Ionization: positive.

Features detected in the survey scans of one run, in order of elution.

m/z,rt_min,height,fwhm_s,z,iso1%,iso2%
553.318,4.01,2.4e4,2,-,-,-
556.120,4.01,2.2e4,2,-,-,-
543.912,4.01,2.0e4,2,-,-,-
689.397,4.01,1.8e4,2,-,-,-
548.312,4.01,1.6e4,2,-,-,-
685.919,4.02,7.9e4,2,-,-,-
556.342,4.02,7.9e4,2,-,-,-
546.747,4.02,7.1e4,2,-,-,-
678.923,4.02,6.6e4,2,-,-,-
553.132,4.02,5.4e4,2,-,-,-
550.555,4.02,5.2e4,2,-,-,-
548.736,4.02,4.4e4,2,-,-,-
546.546,4.02,3.7e4,2,-,-,-
688.146,4.02,3.5e4,1,2,62,-
686.896,4.02,3.5e4,2,-,-,-
686.646,4.02,2.6e4,2,2,101,-
670.662,4.02,2.2e4,2,-,-,-
549.515,4.02,1.5e4,2,-,-,-
557.114,4.02,1.3e4,2,-,-,-
919.234,4.03,1.0e5,2,3,150,-
933.913,4.03,1.0e5,2,3,146,-
695.929,4.03,8.4e4,2,2,119,-
935.564,4.03,7.1e4,1,3,135,-
920.890,4.03,6.6e4,2,3,142,-
690.182,4.03,4.9e4,2,-,-,-
699.151,4.03,4.4e4,2,-,-,-
681.414,4.03,4.2e4,2,-,-,-
697.904,4.03,4.1e4,2,-,-,-
697.656,4.03,3.7e4,2,-,-,-
564.927,4.03,3.7e4,2,-,-,-
939.201,4.03,3.6e4,1,-,-,-
708.178,4.03,3.2e4,2,-,-,-
572.146,4.03,3.2e4,3,-,-,-
922.874,4.03,3.0e4,2,-,-,-
572.530,4.03,2.8e4,1,-,-,-
561.521,4.03,2.6e4,2,-,-,-
562.323,4.03,1.9e4,2,-,-,-
255.945,4.03,1.3e4,39,-,-,-
706.932,4.03,9.8e4,1,2,100,-
565.550,4.03,8.7e4,2,-,-,-
570.529,4.03,7.3e4,2,-,-,-
557.542,4.03,6.8e4,2,-,-,-
554.141,4.03,5.1e4,2,-,-,-
710.162,4.03,5.1e4,2,2,58,-
708.661,4.03,5.1e4,2,2,63,-
550.737,4.03,5.1e4,2,-,-,-
700.684,4.03,4.9e4,2,2,104,-
569.327,4.03,4.6e4,2,-,-,-
708.911,4.03,4.2e4,2,2,48,-
710.409,4.03,4.2e4,2,1,62,-
571.130,4.03,4.1e4,2,-,-,-
557.743,4.03,4.0e4,1,-,-,-
570.329,4.03,3.9e4,2,1,59,-
573.730,4.03,3.8e4,3,-,-,-
572.731,4.03,3.3e4,2,-,-,-
937.549,4.03,3.2e4,1,-,-,-
574.730,4.03,2.5e4,2,-,-,-
937.882,4.03,2.2e4,1,-,-,-
573.951,4.04,1.0e5,2,-,-,-
574.353,4.04,9.6e4,2,-,-,-
948.586,4.04,9.5e4,2,3,152,-
572.961,4.04,9.4e4,1,-,-,-
566.348,4.04,9.1e4,2,-,-,-
717.941,4.04,9.1e4,2,2,105,-
573.362,4.04,8.4e4,1,-,-,-
711.946,4.04,7.9e4,1,-,-,-
579.331,4.04,7.0e4,3,1,44,-
950.238,4.04,6.8e4,2,3,122,-
712.195,4.04,6.3e4,2,-,-,-
570.930,4.04,5.1e4,2,-,-,-
589.953,4.04,4.9e4,1,-,-,-
591.140,4.04,4.6e4,1,-,-,-
721.166,4.04,4.6e4,2,2,70,-
703.426,4.04,4.5e4,2,-,-,-
719.669,4.04,4.4e4,2,2,71,-
579.134,4.04,4.3e4,2,1,54,78
581.535,4.04,4.0e4,2,-,-,-
712.917,4.04,3.9e4,2,2,67,-
579.932,4.04,3.0e4,2,-,-,-
567.327,4.04,2.8e4,2,-,-,-
567.128,4.04,2.8e4,2,-,-,-
576.128,4.04,2.7e4,1,-,-,-
703.157,4.04,2.3e4,2,-,-,-
943.575,4.04,2.0e4,1,-,-,-
484.957,4.04,1.9e4,1,-,-,-
723.666,4.04,1.9e4,1,-,-,-
575.731,4.04,1.8e4,2,-,-,-
728.948,4.04,9.8e4,2,-,-,-
963.262,4.04,9.7e4,2,3,141,-
587.759,4.04,9.5e4,2,-,-,-
964.915,4.04,6.0e4,1,3,142,-
563.148,4.04,4.7e4,2,-,-,-
719.915,4.04,4.5e4,2,-,-,-
721.421,4.04,4.2e4,2,2,48,-
724.172,4.04,3.9e4,2,-,-,-
724.438,4.04,3.9e4,3,-,-,-
732.171,4.04,3.5e4,2,2,96,-
590.336,4.04,3.4e4,1,-,-,-
575.933,4.04,3.3e4,2,-,-,-
703.677,4.04,3.2e4,2,-,-,-
723.918,4.04,3.0e4,1,-,-,-
583.534,4.04,3.0e4,2,-,-,-
584.336,4.04,2.7e4,1,-,-,-
966.574,4.04,2.4e4,1,-,-,-
714.163,4.04,2.2e4,1,-,-,-
732.927,4.04,2.0e4,1,2,126,-
583.159,4.05,1.0e5,1,-,-,-
722.949,4.05,9.6e4,2,-,-,-
729.440,4.05,8.8e4,2,2,103,-
575.354,4.05,7.4e4,2,-,-,-
595.743,4.05,5.6e4,2,-,-,-
723.202,4.05,5.4e4,2,-,-,-
588.539,4.05,5.4e4,2,-,-,-
600.142,4.05,4.4e4,2,-,-,-
587.938,4.05,4.1e4,2,-,-,-
730.673,4.05,3.7e4,1,2,84,-
730.922,4.05,3.6e4,2,-,-,-
714.685,4.05,3.5e4,1,-,-,-
600.939,4.05,3.2e4,1,-,-,-
588.736,4.05,3.1e4,2,-,-,-
584.736,4.05,2.9e4,2,-,-,-
584.934,4.05,2.4e4,2,-,-,-
491.633,4.05,2.4e4,2,-,-,-
588.353,4.05,9.7e4,2,-,-,-
580.558,4.05,9.4e4,2,-,-,-
590.572,4.05,9.2e4,2,-,-,-
739.956,4.05,8.8e4,2,2,113,-
584.162,4.05,8.5e4,2,-,-,-
596.943,4.05,7.8e4,2,-,-,-
977.938,4.05,7.8e4,1,3,157,-
577.151,4.05,7.6e4,2,-,-,-
733.954,4.05,7.2e4,2,-,-,-
597.344,4.05,6.1e4,2,-,-,-
979.588,4.05,5.9e4,2,3,135,-
583.757,4.05,5.0e4,2,-,-,-
607.368,4.05,4.9e4,2,-,-,-
733.701,4.05,4.2e4,2,2,127,-
593.742,4.05,3.9e4,2,-,-,-
592.336,4.05,3.8e4,2,1,57,-
741.927,4.05,3.5e4,2,-,-,-
597.542,4.05,3.4e4,2,-,-,-
743.182,4.05,3.1e4,2,-,-,-
571.550,4.05,2.9e4,1,-,-,-
750.961,4.06,9.9e4,2,-,-,-
599.377,4.06,9.2e4,2,-,-,-
992.610,4.06,8.7e4,1,3,150,-
507.146,4.06,6.6e4,1,-,-,-
601.344,4.06,5.6e4,2,1,55,-
994.265,4.06,5.3e4,2,3,140,-
507.313,4.06,5.0e4,1,-,-,-
608.951,4.06,4.9e4,2,-,-,-
504.305,4.06,4.7e4,2,-,-,-
744.710,4.06,4.6e4,1,2,115,-
596.741,4.06,4.5e4,2,-,-,-
607.949,4.06,4.3e4,1,-,-,-
500.640,4.06,4.1e4,1,-,-,-
495.970,4.06,3.9e4,2,-,-,-
498.810,4.06,3.6e4,2,-,-,-
752.206,4.06,3.5e4,1,-,-,-
601.143,4.06,3.3e4,2,-,-,-
496.141,4.06,3.3e4,1,-,-,-
496.971,4.06,3.2e4,2,-,-,-
741.676,4.06,3.1e4,2,-,-,-
476.623,4.06,1.6e4,2,-,-,-
594.772,4.06,1.0e5,2,-,-,-
592.967,4.06,1.0e5,2,-,-,-
751.702,4.06,9.9e4,2,-,-,-
589.360,4.06,9.6e4,2,-,-,-
744.962,4.06,9.1e4,3,-,-,-
608.179,4.06,8.8e4,1,-,-,-
606.151,4.06,7.4e4,2,-,-,-
589.563,4.06,7.3e4,2,-,-,-
614.553,4.06,6.7e4,2,-,-,-
506.314,4.06,6.0e4,3,-,-,-
606.352,4.06,5.3e4,2,-,-,-
625.175,4.06,5.3e4,1,-,-,-
605.549,4.06,5.1e4,2,-,-,-
507.805,4.06,4.7e4,2,-,-,-
503.477,4.06,4.1e4,2,-,-,-
752.936,4.06,3.5e4,1,-,-,-
746.454,4.06,3.4e4,2,-,-,-
602.547,4.06,3.4e4,2,-,-,-
609.947,4.06,3.2e4,2,-,-,-
752.687,4.06,3.2e4,1,-,-,-
606.745,4.06,3.1e4,1,-,-,-
507.635,4.06,3.1e4,1,3,150,-
601.769,4.07,9.9e4,2,-,-,-
761.968,4.07,8.6e4,2,-,-,-
513.654,4.07,7.7e4,2,-,-,-
503.312,4.07,6.8e4,3,3,48,-
514.315,4.07,6.6e4,2,-,-,-
506.150,4.07,6.1e4,2,2,40,-
510.647,4.07,5.8e4,2,-,-,-
510.812,4.07,5.7e4,1,-,-,-
617.757,4.07,5.6e4,2,-,-,-
615.156,4.07,5.4e4,1,-,-,-
616.756,4.07,5.4e4,1,-,-,-
756.219,4.07,4.8e4,2,-,-,-
615.354,4.07,4.0e4,2,-,-,-
756.944,4.07,3.8e4,1,-,-,-
